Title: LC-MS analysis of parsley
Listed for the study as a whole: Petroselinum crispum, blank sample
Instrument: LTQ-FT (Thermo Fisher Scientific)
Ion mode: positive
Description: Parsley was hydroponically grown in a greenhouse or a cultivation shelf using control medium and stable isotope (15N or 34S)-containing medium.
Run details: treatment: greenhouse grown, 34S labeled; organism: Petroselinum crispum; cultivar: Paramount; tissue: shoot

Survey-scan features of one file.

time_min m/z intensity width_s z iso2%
54.74 550.3224 5.6e4 13 1 -
54.84 526.2285 8.6e4 17 1 4
54.84 509.2021 6.6e4 17 1 -
54.84 309.0969 5.6e4 9 - -
54.84 951.3505 4.5e4 39 1 13
54.84 602.2915 2.3e4 15 1 -
54.95 183.0859 2.4e4 64 - -
54.99 685.1769 9.0e4 16 1 7
54.99 537.2909 5.1e4 16 1 -
55.02 554.3175 4.8e4 16 1 -
55.06 309.0968 1.2e5 18 1 -
55.06 837.2455 3.5e4 16 1 12
55.06 473.1443 2.2e4 23 1 -
55.14 1083.4280 1.1e5 32 1 22
55.22 619.2761 6.5e4 18 1 5
55.33 1100.1006 3.6e4 51 - -
55.37 563.1394 5.6e4 18 1 -
55.40 1100.3512 3.0e4 53 - -
55.48 1099.5998 2.6e4 55 - -
55.51 1099.8503 3.8e4 55 - -
55.51 1005.2667 3.4e4 17 1 23
55.62 951.3509 1.2e5 19 1 16
55.66 797.1936 2.4e4 15 1 -
55.69 747.2510 1.0e5 15 1 9
55.69 617.1703 3.5e4 24 1 -
55.73 471.1501 7.4e4 22 1 -
55.76 1192.3560 9.6e4 17 1 32
55.76 1011.2800 3.5e4 17 1 19
55.80 1175.3284 1.0e5 17 1 26
55.84 789.1893 5.2e4 20 1 11
55.84 953.2377 4.8e4 18 1 19
55.84 526.2169 2.6e4 24 - -
55.84 847.2317 2.5e4 17 1 -
55.87 581.6080 2.9e4 26 - -
55.87 183.0863 2.6e4 61 - -
55.87 650.0299 2.5e4 26 - -
55.91 559.1317 9.3e4 24 1 -
55.95 576.1570 6.3e4 26 - -
55.95 561.1607 4.2e4 24 1 -
55.95 581.1274 3.1e4 26 2 -
